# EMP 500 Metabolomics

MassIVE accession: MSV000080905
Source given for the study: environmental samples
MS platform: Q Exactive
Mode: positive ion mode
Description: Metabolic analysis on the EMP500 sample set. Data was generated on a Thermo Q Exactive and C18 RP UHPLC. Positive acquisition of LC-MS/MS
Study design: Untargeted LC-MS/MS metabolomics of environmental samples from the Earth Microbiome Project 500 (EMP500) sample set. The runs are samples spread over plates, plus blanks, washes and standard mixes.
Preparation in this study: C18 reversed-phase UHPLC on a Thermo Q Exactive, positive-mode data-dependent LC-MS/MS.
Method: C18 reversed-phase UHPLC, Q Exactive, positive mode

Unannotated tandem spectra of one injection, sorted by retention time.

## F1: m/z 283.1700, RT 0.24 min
166.0838 100; 140.0681 61; 96.9218 7; 114.8931 5; 98.9189 4; 167.0872 3; 112.8956 3

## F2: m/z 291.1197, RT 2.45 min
291.1197 100; 272.1655 8; 81.0701 8; 245.0810 8; 248.0603 5; 95.0857 4; 120.0811 4; 177.0545 4; 105.0698 4; 130.0655 4; 109.0649 4; 149.0965 4; 107.0859 4; 159.1174 4; 199.1113 3; 231.1389 3; 86.0965 3; 185.1328 3; 274.1464 3; 72.0810 3; 189.0909 3; 111.0810 3; 147.1170 3; 69.0703 3; 70.0656 3; 124.0754 3; 195.1008 3; 147.0807 3; 132.0818 3; 157.1021 3; 110.0714 2; 245.0343 2; 143.0856 2; 121.0656 2; 163.1119 2; 117.0699 2

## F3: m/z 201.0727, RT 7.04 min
201.0732 100; 128.1438 21; 60.0447 4

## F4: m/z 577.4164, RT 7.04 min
577.4161 100; 128.9544 6; 255.9556 5; 384.7708 5

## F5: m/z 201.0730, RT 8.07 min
201.0733 100; 90.9766 12; 128.1434 6; 101.0597 2
